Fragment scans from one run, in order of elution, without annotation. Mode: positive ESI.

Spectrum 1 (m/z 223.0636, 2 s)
# m/z	rel. int.
209.014	100
63.029	23
154.051	22
59.999	21
73.894	20

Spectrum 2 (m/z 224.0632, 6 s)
# m/z	rel. int.
173.519	100
209.013	41
173.528	40
105.007	18
146.525	18
60.030	17
67.260	17
77.142	16
98.659	16
59.867	15

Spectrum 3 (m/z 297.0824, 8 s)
# m/z	rel. int.
283.031	100
267.001	39
284.033	11
91.058	11
243.724	8
265.022	7
172.801	6
111.960	6

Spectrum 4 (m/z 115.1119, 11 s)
# m/z	rel. int.
91.058	100
96.996	22
90.948	19
81.001	9
92.058	8
95.017	7
108.055	7
86.099	6
108.959	6
55.923	5

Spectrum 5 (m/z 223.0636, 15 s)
# m/z	rel. int.
209.013	100
192.966	22
65.086	22
169.935	21
75.097	20

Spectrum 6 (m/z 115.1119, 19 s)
# m/z	rel. int.
91.058	100
90.949	19
95.017	16
96.996	12
81.001	8
92.061	5
85.101	4
55.958	4

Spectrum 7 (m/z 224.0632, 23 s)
# m/z	rel. int.
209.013	100
200.216	58
114.864	50
96.122	47
55.986	45

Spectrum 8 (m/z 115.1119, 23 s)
# m/z	rel. int.
91.058	100
90.948	11
95.017	11
96.996	10
81.001	9
108.959	6
68.982	4

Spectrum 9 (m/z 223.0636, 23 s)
# m/z	rel. int.
209.013	100
176.856	25
183.113	24
192.966	24
172.142	21
165.816	20

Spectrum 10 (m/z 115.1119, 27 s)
# m/z	rel. int.
91.058	100
90.948	13
108.959	11
81.001	10
96.996	9
95.017	9
93.038	6
69.065	5

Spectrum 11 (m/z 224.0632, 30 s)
# m/z	rel. int.
84.960	100
209.013	44
117.066	29
115.973	27
94.999	26
136.019	23

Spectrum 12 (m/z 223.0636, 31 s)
# m/z	rel. int.
209.013	100
84.960	95
91.058	30
155.977	23
146.182	22

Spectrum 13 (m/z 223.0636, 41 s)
# m/z	rel. int.
209.014	100
209.004	25
138.183	22
123.047	19

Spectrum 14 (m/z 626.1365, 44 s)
# m/z	rel. int.
148.062	100
258.032	73
132.067	62
538.642	17
74.061	16
222.949	16
287.163	15
65.969	15
295.834	14
52.033	14

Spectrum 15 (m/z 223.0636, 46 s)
# m/z	rel. int.
173.521	100
209.014	38
134.355	9
176.863	9
163.672	8
104.330	8
153.132	8
67.696	8
153.507	7

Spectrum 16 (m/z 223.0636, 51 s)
# m/z	rel. int.
209.013	100
134.029	33
98.956	27
55.925	26
136.166	25
115.994	24
67.927	24
128.989	23
185.169	23
144.938	23

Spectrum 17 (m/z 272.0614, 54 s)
# m/z	rel. int.
90.037	100
92.033	95
88.022	89
90.018	73
136.023	41
134.027	26
138.040	15
136.044	14
118.033	13
91.021	6

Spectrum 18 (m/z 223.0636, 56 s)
# m/z	rel. int.
209.013	100
96.972	20
131.873	18
63.943	18
146.138	16
132.120	16

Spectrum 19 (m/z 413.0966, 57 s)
# m/z	rel. int.
158.997	100
177.009	24
98.976	15
144.982	11
219.019	10
267.004	9
248.995	5
108.973	5
70.063	5
300.206	5

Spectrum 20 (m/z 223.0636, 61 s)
# m/z	rel. int.
209.013	100
126.873	19
185.031	19
61.937	18

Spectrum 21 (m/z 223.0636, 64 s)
# m/z	rel. int.
219.269	100
154.074	92
91.058	90
66.081	85
55.959	76
66.090	72

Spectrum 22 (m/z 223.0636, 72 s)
# m/z	rel. int.
91.058	100
55.925	60
62.971	52
83.082	51
70.882	49
149.018	48

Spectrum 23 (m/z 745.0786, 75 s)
# m/z	rel. int.
112.051	100
277.086	8
454.864	7
221.141	7
373.443	7
133.900	6

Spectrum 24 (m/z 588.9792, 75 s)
# m/z	rel. int.
263.947	100
112.052	67
376.974	18
332.889	14
384.389	14
139.895	13
228.111	12
289.688	12
67.091	11
384.331	11

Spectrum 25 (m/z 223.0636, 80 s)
# m/z	rel. int.
209.013	100
148.088	49
51.924	47
79.889	45

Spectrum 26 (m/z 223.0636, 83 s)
# m/z	rel. int.
209.013	100
83.959	17
142.914	15
99.103	15
86.997	15
84.003	15
187.806	14

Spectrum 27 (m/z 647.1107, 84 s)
# m/z	rel. int.
112.052	100
112.048	21
182.956	20
384.182	20
583.444	18
181.785	18
229.263	18
238.743	17
86.083	16
84.083	16

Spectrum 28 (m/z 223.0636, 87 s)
# m/z	rel. int.
209.013	100
208.101	25
129.987	21
56.031	21
92.950	20
118.923	19

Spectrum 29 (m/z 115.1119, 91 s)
# m/z	rel. int.
91.058	100
90.949	20
95.017	11
96.996	10
108.959	8
81.001	7
61.021	5
90.945	5

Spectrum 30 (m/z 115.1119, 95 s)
# m/z	rel. int.
91.058	100
90.949	26
81.001	14
96.996	11
95.017	8
92.058	8
93.037	7
99.012	7
108.959	6
96.993	5

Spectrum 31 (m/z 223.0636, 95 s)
# m/z	rel. int.
209.013	100
85.884	26
129.163	25
61.987	23
169.935	23
173.082	23
85.089	20

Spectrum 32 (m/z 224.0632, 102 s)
# m/z	rel. int.
173.525	100
209.013	22
116.413	14
94.062	14
64.012	12
138.414	12
125.766	12

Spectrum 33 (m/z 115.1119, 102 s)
# m/z	rel. int.
91.058	100
90.948	19
96.996	17
81.001	7
108.959	6
95.016	5
93.038	5
93.990	4

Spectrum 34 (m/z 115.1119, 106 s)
# m/z	rel. int.
91.058	100
90.948	19
96.996	19
95.017	10
81.001	7
108.959	6
76.026	5
52.043	4
66.035	4
91.092	4

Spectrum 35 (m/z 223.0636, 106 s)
# m/z	rel. int.
173.523	100
209.013	85
64.142	19
81.710	16
127.655	16
74.659	16
172.605	15
103.412	14
90.925	14
77.676	14

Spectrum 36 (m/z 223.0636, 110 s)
# m/z	rel. int.
209.013	100
68.095	27
183.876	26
143.162	25
71.994	25

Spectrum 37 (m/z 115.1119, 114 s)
# m/z	rel. int.
91.058	100
96.996	19
90.949	15
81.001	8
95.017	5
109.980	4
52.072	4
64.906	3

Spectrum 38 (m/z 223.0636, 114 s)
# m/z	rel. int.
209.013	100
207.033	22
60.025	17
55.948	17
50.014	16
92.104	16

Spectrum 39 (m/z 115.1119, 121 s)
# m/z	rel. int.
91.058	100
90.949	20
95.017	20
96.996	19
81.001	7
93.038	6
95.013	4
86.013	4

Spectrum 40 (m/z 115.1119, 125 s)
# m/z	rel. int.
91.058	100
90.948	24
96.996	17
95.016	9
81.001	9
108.959	6
93.037	5
73.106	4

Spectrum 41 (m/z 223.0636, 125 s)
# m/z	rel. int.
209.013	100
176.969	16
130.056	15
92.027	15

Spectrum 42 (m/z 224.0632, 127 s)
# m/z	rel. int.
173.526	100
209.013	35
69.115	20
153.406	20
60.066	20
71.538	18
50.200	16
141.227	15
60.301	15
58.547	15

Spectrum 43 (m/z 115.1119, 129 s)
# m/z	rel. int.
91.058	100
96.996	20
90.948	17
95.017	9
81.001	6
108.959	6
73.929	4
112.848	4
77.979	4

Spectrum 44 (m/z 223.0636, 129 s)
# m/z	rel. int.
209.013	100
151.194	18
164.968	16
153.115	15
98.896	15

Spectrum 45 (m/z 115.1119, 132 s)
# m/z	rel. int.
91.058	100
96.996	21
95.016	10
90.948	9
81.001	7
108.959	5
73.018	4

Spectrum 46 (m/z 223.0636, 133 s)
# m/z	rel. int.
209.013	100
117.081	22
87.060	21
54.994	21
140.101	21
131.120	20
82.078	20
90.024	20
80.979	19
74.890	19

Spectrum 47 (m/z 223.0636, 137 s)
# m/z	rel. int.
209.013	100
169.948	19
60.917	18
99.090	18

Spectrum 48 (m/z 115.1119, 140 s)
# m/z	rel. int.
91.058	100
81.001	17
96.996	15
95.017	8
90.948	7
92.062	6
108.959	5
93.037	5
85.864	3
72.922	3

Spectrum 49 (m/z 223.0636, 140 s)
# m/z	rel. int.
209.013	100
84.907	18
179.087	17
196.027	17

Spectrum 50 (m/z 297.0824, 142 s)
# m/z	rel. int.
283.031	100
266.999	49
91.058	11
282.971	6
111.017	6

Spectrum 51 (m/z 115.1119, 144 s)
# m/z	rel. int.
91.058	100
96.996	21
81.001	16
90.948	12
95.016	9
108.959	6
93.037	5
92.058	4
93.895	4

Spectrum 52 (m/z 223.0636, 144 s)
# m/z	rel. int.
209.013	100
91.058	29
217.143	22
213.232	20
107.917	19
60.061	19
55.053	19

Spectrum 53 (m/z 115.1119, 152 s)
# m/z	rel. int.
91.058	100
96.996	20
90.948	15
92.058	10
81.001	9
95.017	8
108.959	6
93.037	5
112.989	4
84.106	4

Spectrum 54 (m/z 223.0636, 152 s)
# m/z	rel. int.
209.013	100
145.007	22
55.895	16
88.987	15

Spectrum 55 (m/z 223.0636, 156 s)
# m/z	rel. int.
209.013	100
91.058	25
185.012	17
66.904	16
150.122	15

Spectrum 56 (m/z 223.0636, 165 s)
# m/z	rel. int.
209.012	100
114.899	41
175.948	38
100.888	38
92.994	32

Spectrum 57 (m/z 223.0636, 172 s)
# m/z	rel. int.
209.014	100
146.847	18
155.821	16
56.026	16

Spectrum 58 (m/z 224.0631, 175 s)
# m/z	rel. int.
209.013	100
155.976	99
142.032	78
210.014	72
128.137	72
121.922	70
51.910	70

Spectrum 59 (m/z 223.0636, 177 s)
# m/z	rel. int.
173.520	100
209.013	87
51.689	22
73.366	21
83.697	20
63.164	20
104.599	19
70.143	19
71.817	19
76.554	19

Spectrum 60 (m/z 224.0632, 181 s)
# m/z	rel. int.
209.013	100
155.976	64
55.048	57
177.893	56

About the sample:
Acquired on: Thermo Fusion
Material: metabolite standards
Run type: standard
Study: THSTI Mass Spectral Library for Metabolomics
